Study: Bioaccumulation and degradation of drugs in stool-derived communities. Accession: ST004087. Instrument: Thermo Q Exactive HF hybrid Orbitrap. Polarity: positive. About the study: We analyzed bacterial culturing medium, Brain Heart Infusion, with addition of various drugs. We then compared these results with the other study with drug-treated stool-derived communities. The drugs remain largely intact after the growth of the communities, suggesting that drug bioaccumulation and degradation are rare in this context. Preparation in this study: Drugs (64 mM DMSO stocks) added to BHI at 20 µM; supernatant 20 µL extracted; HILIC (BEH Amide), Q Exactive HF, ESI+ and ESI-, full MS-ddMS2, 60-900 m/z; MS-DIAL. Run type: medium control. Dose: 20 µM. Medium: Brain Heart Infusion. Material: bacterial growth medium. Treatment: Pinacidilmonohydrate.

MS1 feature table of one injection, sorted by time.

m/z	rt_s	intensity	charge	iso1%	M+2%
360.1919	141	1.6e6	-	-	-
230.1521	141	1.3e6	-	-	-
359.2291	141	8.9e5	-	-	-
286.1399	141	8.7e5	-	-	-
164.1363	141	5.2e5	-	-	-
330.1660	142	4.5e6	1	17	-
203.2232	142	4.3e6	-	-	-
233.0437	142	2.1e6	-	-	-
711.3605	142	1.7e6	2	64	-
588.3509	142	1.6e6	-	-	-
631.3451	142	1.5e6	-	-	-
550.7927	142	1.5e6	2	69	-
239.1137	142	1.2e6	-	-	-
384.1895	142	1.1e6	-	-	-
562.2904	142	9.0e5	-	-	-
397.1847	142	8.9e5	-	-	-
366.2023	142	8.5e5	-	-	-
213.1235	142	7.2e5	-	-	-
333.1213	142	7.0e5	-	-	-
765.4859	142	6.9e5	-	-	-
70.0661	142	6.7e5	-	-	-
264.1107	142	5.9e5	-	-	-
463.2550	142	5.2e5	-	-	-
132.0727	142	4.4e6	-	-	-
144.1019	142	3.4e6	-	-	-
182.0812	142	3.2e6	-	-	-
360.1320	142	2.8e6	-	-	-
86.0998	142	2.2e6	-	-	-
461.2608	142	2.0e6	-	-	-
160.0969	142	2.0e6	-	-	-
368.1220	142	1.7e6	-	-	-
270.1561	142	1.5e6	-	-	-
479.2981	142	1.0e6	-	-	-
803.4424	142	7.5e5	-	-	-
600.2461	142	7.0e5	-	-	-
169.0971	142	5.9e5	-	-	-
404.1581	142	5.9e5	-	-	-
626.3076	142	5.4e5	-	-	-
209.1284	143	2.6e6	-	-	-
86.1114	143	2.3e6	-	-	-
212.1394	143	1.9e6	-	-	-
356.1584	143	1.7e6	-	-	-
539.3187	143	1.1e6	-	-	-
204.1232	143	9.1e5	-	-	-
197.1286	143	8.0e5	-	-	-
350.1740	143	5.3e5	-	-	-
320.1637	143	4.1e6	-	-	-
329.1819	143	3.6e6	-	-	-
275.1714	143	3.4e6	-	-	-
326.2075	143	3.2e6	-	-	-
346.2341	143	2.6e6	-	-	-
318.2024	143	1.9e6	-	-	-
617.3296	143	1.9e6	-	-	-
358.1198	143	1.8e6	-	-	-
591.2539	143	1.5e6	-	-	-
221.0919	143	1.5e6	-	-	-
130.0865	143	1.3e6	-	-	-
104.0709	143	2.0e6	-	-	-
547.2973	143	1.8e6	-	-	-
198.1237	143	1.1e6	-	-	-
281.0650	143	1.1e6	-	-	-
199.1078	143	9.8e5	-	-	-
117.7280	144	3.2e6	-	-	-
821.4400	144	1.7e6	-	-	-
443.2864	144	3.5e6	-	-	-
257.1476	144	2.4e6	-	-	-
118.4491	144	2.2e6	-	-	-
236.1625	144	2.1e6	-	-	-
117.7255	144	1.9e6	-	-	-
200.1646	144	1.3e6	-	-	-
302.5190	144	9.9e5	-	-	-
652.3672	144	1.0e6	-	-	-
70.0656	145	3.1e6	-	-	-
140.0682	145	1.6e6	-	-	-
371.1930	145	1.5e6	-	-	-
97.0764	145	1.4e6	-	-	-
527.3188	145	1.2e6	-	-	-
62.0606	145	4.3e6	-	-	-
326.1479	145	3.8e6	-	-	-
292.1656	145	3.6e6	-	-	-
673.2959	145	2.2e6	-	-	-
300.1918	145	2.0e6	-	-	-
614.3063	145	1.7e6	-	-	-
635.3401	146	4.4e6	1	32	-
208.1809	146	4.4e6	-	-	-
600.2461	146	3.4e6	-	-	-
876.4015	146	2.0e6	1	37	-
419.7265	146	1.6e6	-	-	-
243.1090	146	1.4e6	-	-	-
383.2289	146	1.3e6	-	-	-
284.1969	146	1.1e6	-	-	-
399.2602	146	7.3e5	-	-	-
747.3383	146	3.0e6	1	43	-
805.3913	146	2.5e6	-	-	-
224.1395	146	2.1e6	-	-	-
450.2449	146	1.8e6	-	-	-
389.2397	146	1.6e6	-	-	-
145.0972	146	1.5e6	-	-	-
510.3291	146	1.5e6	-	-	-
486.2921	146	1.0e6	-	-	-
423.2008	146	6.8e5	-	-	-
415.2552	146	6.8e5	-	-	-
314.2181	146	4.9e5	-	-	-
275.1030	146	4.9e5	-	-	-
93.1594	146	3.8e5	-	-	-
151.0579	147	4.0e6	-	-	-
276.1343	147	3.0e6	-	-	-
417.2133	147	2.3e6	1	23	-
242.1135	147	2.2e6	-	-	-
146.0812	147	2.2e6	-	-	-
518.2645	147	2.2e6	-	-	-
320.1616	147	2.1e6	-	-	-
254.1612	147	1.8e6	-	-	-
61.0113	147	1.6e6	-	-	-
554.3328	147	1.6e6	-	-	-
87.0267	147	1.5e6	-	-	-
141.0820	147	1.5e6	-	-	-
157.1023	147	1.3e6	-	-	-
151.0553	147	1.1e6	-	-	-
610.3564	147	1.1e6	-	-	-
345.2134	147	1.1e6	-	-	-
314.2076	147	1.0e6	-	-	-
357.1770	147	9.9e5	-	-	-
736.4300	147	8.2e5	2	62	-
166.0533	147	7.5e5	-	-	-
112.1033	147	7.2e5	-	-	-
134.0314	147	6.1e5	-	-	-
364.1881	147	5.7e5	-	-	-
303.1554	147	5.1e5	-	-	-
456.2819	147	4.9e5	-	-	-
125.0711	147	4.1e5	-	-	-
205.0972	147	4.1e5	-	-	-
195.1605	147	3.3e6	-	-	-
221.0921	147	2.7e6	-	-	-
796.3642	147	2.1e6	1	50	-
306.1475	147	1.7e6	-	-	-
74.0969	147	1.6e6	-	-	-
126.1027	147	1.1e6	-	-	-
429.2707	147	1.1e6	-	-	-
401.2872	147	9.8e5	-	-	-
795.4256	147	7.9e5	-	-	-
148.0428	147	7.2e5	-	-	-
473.2975	147	6.5e5	-	-	-
407.2283	147	5.6e5	-	-	-
488.2518	147	4.9e5	-	-	-
295.1766	147	4.8e5	-	-	-
126.0551	147	3.7e5	-	-	-
675.4185	147	3.6e5	-	-	-
157.0972	147	1.6e6	-	-	-
674.3532	147	5.3e5	-	-	-
84.2664	147	4.6e5	-	-	-
300.2030	147	4.4e5	-	-	-
103.0545	147	4.1e5	-	-	-
502.2670	147	3.5e5	-	-	-
72.4882	148	2.5e6	-	-	-
72.0813	148	1.8e6	-	-	-
72.4895	148	1.5e6	-	-	-
274.1762	148	1.4e6	1	14	-
155.0815	148	1.2e6	-	-	-
163.0979	148	1.1e6	-	-	-
163.1023	148	8.0e5	-	-	-
72.5997	148	7.3e5	-	-	-
72.6009	148	4.5e5	-	-	-
350.1730	148	4.4e5	-	-	-
378.2025	148	3.9e6	1	18	-
472.2768	148	2.1e6	1	28	-
330.2026	148	2.0e6	-	-	-
270.1561	148	1.6e6	-	-	-
289.1393	148	1.3e6	-	-	-
103.0869	148	1.2e6	-	-	-
158.0812	148	7.8e5	-	-	-
201.1234	148	7.3e5	-	-	-
263.1715	148	5.8e5	-	-	-
525.3042	148	4.8e5	-	-	-
130.0500	148	4.6e5	-	-	-
244.1292	148	4.4e5	-	-	-
229.1184	148	3.9e5	-	-	-
289.1178	148	3.7e5	-	-	-
659.3401	149	4.5e6	1	41	7
411.2603	149	4.4e6	1	23	-
286.1762	149	3.7e6	1	14	-
181.0972	149	3.0e6	1	12	-
130.0864	149	2.8e6	-	-	-
546.2925	149	1.8e6	1	41	-
367.1503	149	1.7e6	-	-	-
86.0605	149	1.7e6	-	-	-
449.2398	149	1.6e6	-	-	-
357.2133	149	1.5e6	-	-	-
373.2446	149	1.5e6	-	-	-
245.1499	149	1.4e6	-	-	-
262.1187	149	1.3e6	-	-	-
84.0812	149	1.2e6	-	-	-
698.4084	149	1.2e6	1	47	-
470.2974	149	1.1e6	1	29	-
365.1920	149	1.1e6	-	-	-
620.2723	149	9.1e5	1	40	-
326.7050	149	8.5e5	-	-	-
218.1022	149	8.4e5	-	-	-
359.2289	149	8.1e5	-	-	-
447.2269	149	6.4e5	-	-	-
